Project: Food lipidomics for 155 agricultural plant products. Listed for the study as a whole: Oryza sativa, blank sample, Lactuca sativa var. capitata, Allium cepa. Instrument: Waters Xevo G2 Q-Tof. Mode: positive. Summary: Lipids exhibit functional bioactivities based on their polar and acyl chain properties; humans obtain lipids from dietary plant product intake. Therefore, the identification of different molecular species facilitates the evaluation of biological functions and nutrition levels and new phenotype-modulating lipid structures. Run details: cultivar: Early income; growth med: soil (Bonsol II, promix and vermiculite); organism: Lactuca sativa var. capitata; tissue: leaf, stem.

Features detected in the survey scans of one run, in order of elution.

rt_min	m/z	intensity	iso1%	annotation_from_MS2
0.23	203.053	2.8e3	-
0.25	219.027	2.8e3	-
0.25	600.208	5.3e3	-
0.26	104.107	2.1e3	-
0.26	235.157	1.7e3	-
0.27	381.082	2.8e3	-
0.27	601.209	1.9e3	-
0.27	621.139	2.1e3	-
0.28	335.110	6.5e3	-
0.29	155.155	2.6e3	-
0.29	291.048	8.3e3	11
0.30	275.074	4.1e3	9
0.31	415.172	5.4e3	-
0.31	165.103	4.9e3	-
0.31	621.144	2.7e3	-
0.32	399.198	2.9e3	-
0.33	202.123	6.0e3	-
0.34	601.221	1.7e3	-
0.34	171.149	2.7e3	-
0.36	225.145	2.1e3	-
0.37	197.156	1.6e3	19
0.38	226.182	1.8e3	-
0.38	217.050	3.6e3	-
0.40	179.143	3.3e3	-
0.41	197.154	1.7e3	-
0.43	228.195	2.5e3	23
0.46	199.132	1.8e3	-
0.46	283.156	2.7e3	-
0.46	181.122	2.3e3	14
0.47	267.183	2.6e3	-
0.47	228.196	2.2e3	-
0.48	197.154	2.1e3	-
0.50	267.186	2.7e3	-
0.53	193.122	9.8e3	13
0.68	225.196	4.6e3	-
0.75	299.091	3.3e3	25
0.78	269.200	1.3e4	21
0.80	267.185	3.0e4	-	C18H23N2+
0.80	268.191	1.3e4	-
0.82	227.064	6.6e3	-
0.84	257.165	1.8e3	-
0.90	293.211	3.8e3	-
0.90	324.236	3.2e3	-
0.94	227.165	3.4e3	15
0.97	435.294	2.9e3	-
0.98	452.321	2.0e4	25	C22H46NO8+
1.23	694.398	2.1e3	37
1.24	105.001	3.1e3	-
1.26	316.284	3.0e3	26
1.26	161.063	2.4e3	-
1.27	309.118	8.9e3	18
1.28	205.087	1.7e3	19
1.31	279.159	2.8e3	-
1.31	149.023	8.4e3	9
1.32	281.164	6.1e3	26
1.39	518.323	2.6e3	26
1.42	999.552	1.7e3	104
1.48	318.300	5.8e3	20
1.49	409.272	3.4e3	25
1.49	335.257	3.2e3	22
1.51	497.310	5.6e3	33
1.51	832.614	2.8e3	42
1.51	1051.620	2.0e3	-
1.51	546.364	1.7e3	-
1.52	354.270	5.0e3	-
1.58	353.268	2.6e4	26	C21H37O4+
1.58	537.303	7.3e3	30
1.58	261.221	3.5e3	21
1.58	1051.619	2.4e3	76
1.58	515.322	1.9e3	28
1.58	553.279	1.7e3	-
1.59	532.346	1.4e4	31
1.65	403.232	2.9e3	21
1.65	329.159	1.8e3	-
1.70	521.344	2.8e3	-
1.71	521.339	3.5e3	-
1.71	601.421	2.3e3	-
1.71	409.274	1.9e3	-
1.72	520.339	1.1e4	-	LPC 18:2, C26H50NO7P [M+H]+
1.73	618.428	1.8e3	-
1.76	273.205	2.1e3	-
1.76	290.233	5.8e3	15
1.77	274.160	4.2e3	22
1.77	201.186	2.2e3	-
1.79	504.323	2.8e4	36
1.79	487.296	1.4e4	33
1.79	545.350	4.1e3	45
1.79	534.360	1.6e3	-
1.81	546.363	2.1e3	-
1.82	228.232	9.5e3	15
1.83	995.807	2.3e4	60
1.83	995.305	8.8e3	-
1.83	1328.076	4.2e3	-
1.83	1326.745	2.6e3	249
1.83	1328.409	2.4e3	-
1.84	995.555	1.7e4	107
1.88	601.429	1.7e3	-
1.89	355.286	2.1e3	24
1.90	496.339	7.6e3	26
1.95	991.807	2.4e4	61
1.95	991.554	2.3e4	95
1.95	991.307	9.7e3	-
1.95	1321.412	4.0e3	238
1.99	261.220	5.6e3	-
1.99	274.158	2.1e3	29
1.99	335.256	1.8e3	-
2.00	353.267	1.6e4	24
2.00	370.291	2.4e3	-
2.00	376.263	2.2e3	-
2.02	522.357	1.9e3	-
2.03	619.431	9.7e3	38
2.04	618.424	9.6e3	-
2.05	601.422	3.7e3	-
2.09	336.325	5.6e3	-
2.10	285.221	2.1e3	-
2.15	352.320	4.8e3	27
2.15	512.332	1.8e3	29
2.16	383.313	1.0e4	26
2.17	566.379	1.3e5	32
2.23	704.487	2.5e3	-
2.27	263.236	1.6e4	21
2.27	355.283	1.5e4	26
2.27	337.272	8.4e3	21
2.27	377.267	8.1e3	18
2.27	245.226	6.3e3	16
2.27	372.310	5.4e3	-
2.29	315.252	4.6e4	19
2.29	241.179	3.8e3	-
2.29	259.190	3.2e3	-
2.31	1156.343	1.9e3	-
2.32	1154.658	3.7e3	203
2.33	731.435	3.2e3	63
2.33	726.479	6.9e3	-
2.33	772.475	3.2e3	47
2.34	646.458	5.7e3	60
2.36	256.263	5.3e4	17
2.36	512.525	2.0e3	-
2.39	826.526	2.3e3	-
2.42	784.477	3.6e3	-
2.48	1149.327	8.8e3	209
2.48	331.284	6.8e3	-
2.48	313.274	5.8e3	-
2.48	282.278	2.0e3	-
2.48	1151.327	1.8e3	-
2.52	748.471	2.2e3	44
2.55	601.422	1.5e5	38	C40H57O4+
2.55	600.416	6.7e4	-
2.55	583.413	4.3e4	48
2.55	565.403	1.4e4	53
2.55	181.122	4.8e3	-
2.55	757.466	1.7e3	-
2.57	599.408	4.2e3	-
2.59	357.299	3.0e3	-
2.60	828.539	6.8e3	-
2.62	786.490	1.2e4	46
2.62	567.416	2.2e3	-
2.65	282.221	4.5e4	26
2.70	601.423	3.3e5	43	C40H57O4+
2.70	583.413	3.0e4	-
2.70	228.196	9.4e3	-
2.70	491.352	3.1e3	31
2.70	221.153	2.7e3	-
2.70	1071.568	2.4e3	154
2.76	804.537	3.6e3	44
2.78	762.491	1.1e4	46
2.78	800.502	2.9e3	-
2.78	842.551	1.7e3	53
2.80	284.294	5.8e4	-
2.82	822.563	2.8e3	60
2.84	1072.571	2.4e3	-
2.85	1071.896	5.4e3	27
2.85	1072.229	4.8e3	15
2.88	848.580	7.0e3	-
2.88	434.298	1.8e3	-
2.92	806.533	8.4e3	58
2.92	970.610	1.7e3	42
2.93	1066.231	4.3e3	170
2.93	310.310	4.2e3	-
2.95	824.552	1.6e4	51
2.95	776.511	4.1e3	30
2.95	829.507	2.5e3	44
2.97	773.521	5.9e3	55
2.97	611.465	5.4e3	44
2.98	813.511	3.4e3	62
2.98	814.525	1.7e3	-
3.02	601.424	6.9e4	42	C40H57O4+
3.05	584.419	1.5e4	-
3.05	442.801	4.4e3	58
3.08	585.429	5.0e4	40	C40H57O3+
3.08	808.551	3.2e4	46
3.08	850.596	2.3e4	52
3.08	434.804	8.1e3	57
3.08	413.782	4.9e3	33
3.08	433.797	3.1e3	52
3.11	391.284	4.5e4	31
3.11	149.023	1.4e4	-
3.11	167.034	8.1e3	-
3.11	279.159	7.2e3	15
3.11	421.781	2.3e3	-
3.11	814.552	2.2e3	-
